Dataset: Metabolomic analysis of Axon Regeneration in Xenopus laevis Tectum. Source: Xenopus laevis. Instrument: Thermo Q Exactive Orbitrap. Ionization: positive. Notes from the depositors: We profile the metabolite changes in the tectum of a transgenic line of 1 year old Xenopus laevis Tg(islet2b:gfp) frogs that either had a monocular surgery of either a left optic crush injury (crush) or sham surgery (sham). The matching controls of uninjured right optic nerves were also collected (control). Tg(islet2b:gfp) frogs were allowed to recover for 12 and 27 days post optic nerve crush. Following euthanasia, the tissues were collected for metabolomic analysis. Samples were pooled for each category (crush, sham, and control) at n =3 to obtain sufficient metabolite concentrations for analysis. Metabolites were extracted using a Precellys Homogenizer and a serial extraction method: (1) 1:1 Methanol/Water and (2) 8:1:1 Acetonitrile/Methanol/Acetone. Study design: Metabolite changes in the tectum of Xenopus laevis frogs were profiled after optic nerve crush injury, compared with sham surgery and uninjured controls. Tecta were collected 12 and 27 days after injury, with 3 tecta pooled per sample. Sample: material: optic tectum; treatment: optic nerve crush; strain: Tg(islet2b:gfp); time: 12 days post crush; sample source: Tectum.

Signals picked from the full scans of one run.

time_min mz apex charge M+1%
0.95 482.4036 7.9e5 1 39
0.95 454.3724 7.7e5 1 18
0.95 526.4297 7.7e5 1 20
0.95 277.1132 7.6e5 1 23
0.95 125.1072 7.5e5 - -
0.95 453.2082 7.3e5 1 18
0.95 318.2782 7.3e5 - -
0.95 314.3043 7.2e5 - -
0.95 299.1204 7.0e5 - -
0.95 498.3985 6.9e5 1 27
0.95 394.3516 6.9e5 1 16
0.95 228.2680 6.8e5 1 17
0.95 208.1174 6.7e5 - -
0.95 512.4142 6.7e5 1 37
0.95 399.2494 6.6e5 1 22
0.95 468.3881 6.5e5 1 20
0.95 698.4219 6.5e5 1 42
0.95 556.4402 6.3e5 1 38
0.95 438.3776 6.1e5 1 17
0.95 424.3619 5.9e5 1 17
0.95 139.1226 5.7e5 - -
0.95 520.3312 5.7e5 1 21
0.95 444.3303 5.6e5 - -
0.95 440.3568 5.6e5 1 20
0.95 312.2887 5.5e5 1 22
0.95 570.4558 5.4e5 1 35
0.95 443.3330 5.4e5 - -
0.95 600.4662 5.3e5 1 22
0.95 219.0945 5.3e5 - -
0.95 348.3250 5.3e5 1 20
0.95 484.3828 5.2e5 1 29
0.95 483.2469 5.2e5 1 29
0.95 708.4870 5.2e5 1 48
0.95 542.4246 5.2e5 1 25
0.95 141.1383 5.1e5 - -
0.95 144.9818 5.1e5 - -
0.95 410.3463 5.1e5 1 26
0.95 270.2784 5.1e5 - -
0.95 268.2110 4.9e5 - -
0.95 429.3714 4.8e5 1 29
0.95 478.2916 4.8e5 1 27
0.95 296.2938 4.7e5 - -
0.95 459.3277 4.7e5 - -
0.95 473.2632 4.7e5 1 34
0.95 473.3434 4.6e5 - -
0.95 581.3642 4.6e5 - -
0.95 173.1069 4.5e5 - -
0.95 685.3904 4.3e5 - -
0.95 313.3203 4.3e5 - -
0.95 242.2835 4.2e5 - -
0.95 528.4090 4.2e5 1 41
0.95 396.3308 4.2e5 - -
0.95 366.2911 4.0e5 - -
0.95 380.3358 3.7e5 - -
0.95 708.5090 3.7e5 1 54
0.95 742.4480 3.7e5 1 38
0.95 867.5230 3.4e5 1 48
0.95 401.2861 3.3e5 - -
0.95 285.2892 3.3e5 - -
0.95 195.1222 3.3e5 - -
0.95 614.4819 3.3e5 1 32
0.95 659.5814 3.3e5 - -
0.95 531.3852 3.3e5 - -
0.95 251.1846 3.3e5 - -
0.95 445.3121 3.1e5 - -
0.95 240.1799 3.0e5 - -
0.95 644.4924 3.0e5 1 40
0.95 481.2604 3.0e5 - -
0.95 444.3071 3.0e5 - -
0.95 338.2597 3.0e5 - -
0.95 434.3111 2.9e5 1 18
0.95 572.4350 2.9e5 - -
0.95 196.2054 2.9e5 - -
0.95 366.3202 2.9e5 - -
0.95 752.5131 2.9e5 1 33
0.95 399.3069 2.9e5 - -
0.95 331.2081 2.8e5 - -
0.95 114.1107 2.8e5 - -
0.95 564.3574 2.8e5 1 16
0.95 598.3416 2.8e5 - -
0.95 452.3205 2.7e5 - -
0.95 586.4505 2.7e5 1 42
0.95 328.2319 2.7e5 - -
0.95 285.3271 2.7e5 - -
0.95 299.3049 2.7e5 - -
0.95 164.0397 2.7e5 - -
0.95 387.0859 2.7e5 - -
0.95 220.0897 2.6e5 - -
0.95 503.3537 2.6e5 - -
0.95 270.3146 2.6e5 - -
0.95 330.3144 2.6e5 - -
0.95 547.3592 2.6e5 - -
0.95 449.3472 2.6e5 - -
0.95 168.1572 2.6e5 - -
0.95 374.3406 2.5e5 - -
0.95 786.4741 2.5e5 1 38
0.95 258.2784 2.5e5 - -
0.95 633.2957 2.4e5 - -
0.95 239.1482 2.4e5 - -
0.95 271.2736 2.4e5 - -
0.95 308.2422 2.4e5 - -
0.95 146.9800 2.3e5 - -
0.95 352.1813 2.3e5 - -
0.95 630.4765 2.3e5 - -
0.95 400.3045 2.2e5 - -
0.95 519.3280 2.2e5 - -
0.95 554.3154 2.2e5 - -
0.95 368.4240 2.2e5 - -
0.95 202.1795 2.2e5 - -
0.95 129.1384 2.1e5 - -
0.95 452.3931 2.1e5 - -
0.95 422.3827 2.0e5 - -
0.95 221.0737 2.0e5 - -
0.95 503.3328 2.0e5 - -
0.95 405.0520 2.0e5 - -
0.95 434.2655 2.0e5 - -
0.95 327.0722 2.0e5 - -
0.95 584.4713 2.0e5 - -
0.95 489.3173 2.0e5 - -
0.95 616.4610 2.0e5 - -
0.95 277.0769 2.0e5 - -
0.95 158.1535 2.0e5 - -
0.95 608.3832 1.9e5 - -
0.95 489.3384 1.9e5 - -
0.95 590.4244 1.9e5 - -
0.95 658.5080 1.9e5 1 47
0.95 350.1856 1.9e5 - -
0.95 228.2317 1.9e5 - -
0.95 496.4195 1.9e5 - -
0.95 231.1122 1.9e5 - -
0.95 588.2764 1.9e5 - -
0.95 563.3539 1.9e5 - -
0.95 635.4106 1.8e5 - -
0.95 71.0820 1.8e5 - -
0.95 352.3045 1.8e5 - -
0.95 466.4089 1.8e5 - -
0.95 591.3852 1.8e5 - -
0.95 411.1609 1.7e5 - -
0.95 343.3389 1.7e5 - -
0.95 127.1228 1.7e5 - -
0.95 277.0821 1.7e5 - -
0.95 252.1434 1.7e5 - -
0.95 385.2911 1.7e5 - -
0.95 626.3938 1.7e5 - -
0.95 634.4506 1.6e5 - -
0.95 457.2758 1.6e5 - -
0.95 312.3615 1.6e5 - -
0.95 245.1100 1.6e5 - -
0.95 472.3617 1.6e5 - -
0.95 280.1900 1.6e5 - -
0.95 206.0783 1.5e5 - -
0.95 495.0891 1.5e5 - -
0.95 372.2579 1.5e5 - -
0.95 546.3981 1.5e5 - -
0.95 547.2784 1.5e5 - -
0.95 130.1588 1.5e5 - -
0.95 510.4351 1.5e5 - -
0.95 376.2577 1.5e5 - -
0.95 603.3208 1.5e5 - -
0.95 557.1777 1.5e5 1 30
0.95 681.4821 1.4e5 - -
0.95 713.4420 1.4e5 - -
0.95 540.4456 1.4e5 - -
0.95 206.1018 1.4e5 - -
0.95 408.3671 1.4e5 - -
0.95 334.2861 1.4e5 - -
0.95 796.5390 1.4e5 1 29
0.95 527.3100 1.4e5 - -
0.95 516.3882 1.3e5 - -
0.95 368.2881 1.3e5 - -
0.95 721.5045 1.3e5 1 40
0.95 616.3281 1.2e5 - -
0.95 678.4765 1.2e5 - -
0.95 450.2892 1.2e5 - -
0.95 415.2102 1.2e5 - -
0.95 296.2424 1.2e5 - -
0.95 619.4368 1.2e5 - -
0.95 431.2756 1.2e5 - -
0.95 342.2111 1.2e5 - -
0.95 605.4215 1.2e5 - -
0.95 702.5338 1.2e5 - -
0.95 206.0761 1.2e5 - -
0.95 575.4108 1.2e5 - -
0.95 699.5362 1.1e5 - -
0.95 210.1330 1.1e5 - -
0.95 688.5180 1.1e5 - -
0.95 703.5369 1.0e5 - -
0.95 674.5028 9.9e4 - -
0.95 830.4999 9.9e4 - -
0.95 336.3098 9.8e4 - -
0.95 502.3722 9.2e4 - -
0.95 106.0864 9.2e4 - -
0.95 732.5440 8.9e4 - -
1.06 610.3701 9.7e5 1 33
1.06 318.2785 9.7e5 1 28
1.06 488.3568 9.6e5 1 32
1.06 460.2681 9.6e5 1 24
1.06 483.1643 9.5e5 1 33
1.06 553.3126 9.5e5 1 32
1.06 393.2085 9.4e5 1 15
1.06 139.1228 9.3e5 - -
1.06 141.1384 9.2e5 - -
1.06 277.1044 9.1e5 - -
1.06 641.3648 8.8e5 1 35
1.06 631.2997 8.8e5 1 29
1.06 326.3774 8.7e5 1 18
1.06 493.3124 8.6e5 1 25
1.06 453.2086 8.5e5 1 20
1.06 100.1124 8.4e5 - -
1.06 587.2735 8.3e5 1 32
1.06 179.0635 8.3e5 - -
1.06 296.2942 8.3e5 1 23
1.06 314.3046 8.2e5 1 19
1.06 123.0791 8.2e5 - -
1.06 324.1504 7.9e5 1 21
1.06 654.3963 7.8e5 1 33
1.06 270.2786 7.8e5 - -
1.06 476.3053 7.7e5 1 21
1.06 312.2890 7.4e5 1 20
1.06 102.1280 7.0e5 - -
1.06 664.4614 7.0e5 1 39
1.06 675.3259 7.0e5 1 30
1.06 522.3181 6.9e5 1 37
1.06 527.2736 6.8e5 1 21
1.06 449.2863 6.6e5 1 28
1.06 132.0031 6.4e5 - -
1.06 685.3912 6.4e5 1 40
1.06 543.2475 6.4e5 1 29
1.06 348.3253 6.3e5 1 23
1.06 482.4040 6.3e5 1 25
1.06 537.3386 6.2e5 1 27
1.06 497.2347 6.2e5 - -
1.06 340.3203 6.1e5 1 27
1.06 212.1489 6.0e5 - -
1.06 153.1384 5.9e5 - -
1.06 301.0747 5.8e5 - -
1.06 509.2865 5.8e5 1 31
1.06 698.4223 5.8e5 1 43
1.06 526.4301 5.8e5 1 25
1.06 398.2406 5.8e5 - -
1.06 453.1664 5.8e5 - -
1.06 220.0899 5.7e5 - -
1.06 69.0454 5.7e5 - -
1.06 242.2837 5.6e5 - -
1.06 444.3307 5.6e5 1 30
1.06 337.1456 5.6e5 1 23
1.06 90.9771 5.5e5 - -
1.06 437.2347 5.4e5 1 20
1.06 581.3647 5.2e5 1 34
1.06 160.1330 5.2e5 - -
1.06 438.3779 5.2e5 1 26
1.06 708.4875 5.1e5 1 39
1.06 483.2474 5.1e5 1 25
1.06 512.4145 5.1e5 1 29
1.06 468.3884 5.0e5 1 17
1.06 331.2083 5.0e5 - -
1.06 173.1071 4.9e5 - -
1.06 188.1642 4.9e5 - -
1.06 399.2498 4.8e5 - -
1.06 478.2918 4.8e5 1 30
1.06 146.9801 4.7e5 - -
1.06 719.3520 4.7e5 1 39
1.06 129.1386 4.7e5 - -
1.06 366.2914 4.6e5 1 24
1.06 150.1275 4.6e5 - -
1.06 625.3908 4.6e5 1 26
1.06 571.2996 4.5e5 1 28
1.06 219.0947 4.5e5 - -
1.06 313.3206 4.5e5 1 15
1.06 193.1811 4.4e5 - -
1.06 443.3333 4.4e5 - -
1.06 556.4405 4.4e5 1 27
1.06 121.9744 4.3e5 - -
1.06 498.3988 4.3e5 1 27
1.06 233.0781 4.2e5 - -
1.06 415.3021 4.2e5 - -
1.06 101.1077 4.2e5 - -
1.06 454.3727 4.2e5 1 27
1.06 541.2608 4.1e5 - -
1.06 111.0919 4.1e5 - -
1.06 81.9884 4.1e5 - -
1.06 570.4561 4.0e5 1 21
1.06 424.3621 4.0e5 1 34
1.06 459.3281 4.0e5 - -
1.06 394.3518 4.0e5 - -
1.06 729.4172 3.9e5 - -
1.06 487.3594 3.9e5 - -
1.06 542.4249 3.9e5 1 20
1.06 465.2603 3.9e5 - -
1.06 615.3257 3.9e5 1 34
1.06 271.2739 3.8e5 - -
1.06 368.3515 3.8e5 - -
1.06 299.1206 3.8e5 - -
1.06 174.1487 3.8e5 - -
1.06 368.4243 3.7e5 - -
1.06 371.0915 3.7e5 - -
1.06 127.1230 3.6e5 - -
1.06 158.1537 3.6e5 - -
1.06 302.2837 3.6e5 - -
1.06 330.3148 3.6e5 - -
1.06 268.2112 3.5e5 - -
1.06 285.3274 3.5e5 - -
1.06 258.2786 3.4e5 - -
1.06 440.3570 3.4e5 - -
1.06 499.2213 3.4e5 - -
1.06 405.2603 3.4e5 - -
1.06 108.0810 3.4e5 - -
1.06 503.3331 3.4e5 - -
1.06 484.3830 3.4e5 - -
1.06 114.1279 3.3e5 - -
1.06 429.3177 3.3e5 - -
1.06 742.4486 3.3e5 1 35
1.06 270.3149 3.3e5 - -
1.06 356.3151 3.3e5 - -
1.06 196.2056 3.3e5 - -
1.06 91.0545 3.3e5 - -
1.06 338.2600 3.2e5 - -
1.06 182.1901 3.2e5 - -
1.06 473.3438 3.2e5 - -
1.06 328.2321 3.1e5 - -
1.06 481.2607 3.1e5 - -
1.06 410.3466 3.1e5 - -
1.06 202.1798 3.1e5 - -
1.06 130.1590 3.1e5 - -
1.06 374.3408 3.1e5 - -
1.06 437.1924 3.0e5 - -
1.06 401.2865 3.0e5 - -
1.06 479.3581 3.0e5 - -
1.06 299.3054 3.0e5 - -
1.06 285.2895 3.0e5 - -
1.06 752.5139 3.0e5 1 25
1.06 396.3311 3.0e5 - -
1.06 600.4666 2.9e5 1 23
1.06 122.0965 2.9e5 - -
1.06 380.3361 2.9e5 - -
1.06 140.0680 2.8e5 - -
1.06 763.3782 2.8e5 - -
1.06 172.9795 2.8e5 - -
1.06 308.2424 2.7e5 - -
1.06 272.2942 2.7e5 - -
1.06 477.3426 2.7e5 - -
1.06 445.3123 2.7e5 - -
1.06 773.4430 2.7e5 - -
1.06 228.2318 2.7e5 - -
1.06 434.2659 2.7e5 - -
1.06 155.1540 2.7e5 - -
1.06 528.4093 2.6e5 - -
1.06 387.0863 2.6e5 - -
1.06 399.3073 2.6e5 - -
1.06 429.3716 2.6e5 1 44
1.06 200.2006 2.6e5 - -
1.06 366.3206 2.5e5 - -
1.06 786.4750 2.5e5 1 51
1.06 371.2759 2.5e5 - -
1.06 439.2212 2.5e5 - -
1.06 313.1978 2.5e5 - -
1.06 164.0399 2.4e5 - -
1.06 414.2143 2.4e5 - -
1.06 254.2838 2.4e5 - -
1.06 591.3856 2.4e5 - -
1.06 400.3048 2.4e5 - -
1.06 156.0419 2.4e5 - -
1.06 352.3049 2.4e5 - -
1.06 104.1044 2.3e5 - -
1.06 517.3701 2.3e5 - -
1.06 533.3440 2.3e5 - -
1.06 136.1119 2.3e5 - -
1.06 312.3618 2.3e5 - -
1.06 503.3540 2.3e5 - -
1.06 385.2914 2.3e5 - -
1.06 516.2944 2.3e5 - -
1.06 621.3962 2.2e5 - -
1.06 97.0764 2.2e5 - -
1.06 585.2872 2.2e5 - -
1.06 352.1816 2.2e5 - -
1.06 708.5094 2.2e5 - -
1.06 659.3517 2.2e5 - -
1.06 449.3475 2.2e5 - -
1.06 116.1435 2.1e5 - -
1.06 489.3179 2.0e5 - -
1.06 586.4510 2.0e5 - -
1.06 134.0962 2.0e5 - -
1.06 519.3282 2.0e5 - -
1.06 148.0966 2.0e5 - -
1.06 531.3856 2.0e5 - -
1.06 405.0523 2.0e5 - -
1.06 240.9666 2.0e5 - -
1.06 547.3592 2.0e5 - -
1.06 289.1405 2.0e5 - -
1.06 644.4926 2.0e5 - -
1.06 71.0821 2.0e5 - -
1.06 215.1250 2.0e5 - -
1.06 303.1409 2.0e5 - -
1.06 277.0772 2.0e5 - -
1.06 434.3113 1.9e5 - -
1.06 608.3836 1.9e5 - -
1.06 703.3780 1.9e5 - -
1.06 495.0892 1.9e5 - -
1.06 659.5820 1.9e5 - -
1.06 635.4120 1.9e5 - -
